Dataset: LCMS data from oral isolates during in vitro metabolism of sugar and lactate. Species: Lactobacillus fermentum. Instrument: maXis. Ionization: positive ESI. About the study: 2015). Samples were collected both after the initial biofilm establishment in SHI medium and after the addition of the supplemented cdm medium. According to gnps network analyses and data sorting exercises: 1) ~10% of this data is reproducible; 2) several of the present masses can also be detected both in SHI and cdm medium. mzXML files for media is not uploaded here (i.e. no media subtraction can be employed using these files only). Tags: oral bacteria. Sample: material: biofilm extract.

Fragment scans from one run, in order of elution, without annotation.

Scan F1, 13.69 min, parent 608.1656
Mass RelativeIntensity
115.056 0.432
116.055 0.617
130.162 0.418
150.127 1.000
168.106 0.418
173.120 0.527
200.951 0.603
282.276 0.384
283.260 0.404
310.055 0.391
319.005 0.397
339.889 0.432
340.353 0.418
370.220 0.500
441.300 0.384
449.330 0.384
507.314 0.418
569.466 0.439
576.876 0.459
578.450 0.397
588.443 0.411
597.963 0.404
604.547 0.391
605.449 0.630
606.340 0.575
606.445 0.411
606.498 0.541
606.582 0.747

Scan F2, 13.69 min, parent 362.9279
Mass RelativeIntensity
102.091 0.165
132.993 0.165
158.963 0.432
170.972 0.194
184.074 0.256
200.239 0.183
226.955 0.590
230.067 0.256
264.263 0.161
280.120 0.143
284.293 1.000
350.095 0.190
350.158 0.157
357.853 0.084
360.380 0.143

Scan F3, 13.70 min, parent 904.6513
Mass RelativeIntensity
150.129 0.166
165.013 0.120
227.178 0.120
236.982 0.140
329.130 0.144
366.370 0.126
441.299 0.178
466.530 0.190
476.322 0.128
485.399 0.118
566.901 0.134
567.294 0.130
652.608 0.206
729.466 0.146
836.656 1.000
837.663 0.751
838.667 0.325
839.660 0.134
876.944 0.136
900.491 0.132
900.698 0.148
901.680 0.160
901.720 0.124
901.734 0.138
901.824 0.200
902.693 0.158
903.091 0.130
904.659 0.184

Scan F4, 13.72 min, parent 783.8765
Mass RelativeIntensity
137.107 0.157
146.982 0.294
150.130 0.339
173.115 0.171
184.075 1.000
226.962 0.289
233.190 0.235
244.165 0.171
245.080 0.157
359.213 0.238
362.927 0.179
363.297 0.191
431.386 0.168
442.296 0.154
467.300 0.216
577.511 0.289
578.507 0.227
599.493 0.277
600.492 0.160
647.581 0.227
648.551 0.165
700.940 0.182
714.925 0.151
721.009 0.151
723.485 0.317
725.484 0.185
781.548 0.384
781.669 0.179

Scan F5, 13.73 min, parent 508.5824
Mass RelativeIntensity
124.086 0.028
170.109 0.028
171.006 0.029
240.269 0.029
243.938 0.035
256.261 0.044
256.299 0.032
257.267 0.035
269.129 0.032
270.980 0.028
271.166 0.028
283.263 0.031
284.299 0.027
311.299 0.028
315.161 0.027
383.327 0.028
388.126 0.030
441.179 0.032
441.296 0.155
442.303 0.061
464.356 0.030
465.362 0.042
466.318 0.039
468.237 0.055
469.344 0.028
478.366 0.030
506.473 0.089
508.579 1.000

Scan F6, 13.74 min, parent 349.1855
Mass RelativeIntensity
184.066 0.061
247.126 0.038
284.958 0.051
295.878 0.033
332.337 0.042
346.852 0.026
347.165 0.050
347.208 0.038
347.237 0.032
347.338 0.041
347.375 0.046
349.183 1.000

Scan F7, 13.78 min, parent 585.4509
Mass RelativeIntensity
119.057 0.152
150.129 0.450
150.199 0.180
172.116 0.155
196.110 0.230
216.092 0.161
225.074 0.140
264.267 0.320
282.281 0.174
283.260 0.168
286.215 0.177
288.097 0.211
301.176 0.149
310.321 0.177
333.166 0.140
349.317 0.143
488.214 0.174
541.410 0.152
541.440 0.227
543.391 0.177
543.455 0.311
547.421 0.143
582.590 0.165
583.428 0.463
583.490 0.512
583.585 0.196
583.655 0.143
585.448 1.000

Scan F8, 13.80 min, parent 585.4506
Mass RelativeIntensity
111.114 0.180
150.128 0.160
175.074 0.124
204.090 0.109
265.968 0.146
299.160 0.142
304.269 0.171
309.992 0.137
315.192 0.113
318.025 0.117
362.923 0.322
367.273 0.142
382.252 0.109
405.365 0.120
418.154 0.122
420.885 0.115
434.218 0.120
540.482 0.117
543.459 0.146
545.458 0.137
546.457 0.111
566.408 0.109
582.281 0.162
582.501 0.124
583.364 0.129
583.428 0.342
583.498 0.339
585.448 1.000

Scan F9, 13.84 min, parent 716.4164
Mass RelativeIntensity
136.111 0.168
150.128 1.000
184.075 0.241
200.950 0.177
220.080 0.165
264.265 0.667
272.259 0.196
282.275 0.241
407.315 0.171
518.493 0.266
536.499 0.406
537.508 0.359
575.537 0.179
576.519 0.190
577.550 0.417
577.567 0.468
578.525 0.241
588.521 0.249
646.541 0.199
647.565 0.437
648.558 0.207
698.554 0.787
702.580 0.168
713.582 0.207
713.682 0.246
714.644 0.344
714.691 0.190
716.412 0.877

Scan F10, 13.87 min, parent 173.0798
Mass RelativeIntensity
118.062 0.084
135.103 0.075
146.084 0.089
155.067 0.054
155.144 0.078
159.097 0.087
160.091 0.052
173.078 1.000

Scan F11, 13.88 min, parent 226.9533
Mass RelativeIntensity
97.110 0.833
98.105 0.667
109.109 0.863
112.081 0.879
139.986 0.515
147.096 0.879
154.080 0.606
157.089 0.909
158.965 0.894
161.970 0.682
166.168 0.697
167.181 0.727
170.156 0.394
182.084 0.863
185.110 0.712
185.207 0.712
208.172 0.727
210.111 0.742
214.110 0.500
225.140 1.000

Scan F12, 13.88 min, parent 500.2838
Mass RelativeIntensity
132.991 0.021
150.128 0.023
151.132 0.021
172.119 0.025
210.067 0.023
226.951 0.067
227.106 0.022
243.280 0.023
291.213 0.021
310.312 0.218
311.318 0.030
338.346 0.022
362.925 0.028
364.924 0.022
365.156 0.022
430.209 0.020
432.987 0.024
435.089 0.026
457.350 0.024
459.333 0.022
461.336 0.065
461.387 0.027
462.337 0.035
462.412 0.027
496.564 0.021
497.576 0.086
498.491 0.036
500.282 1.000
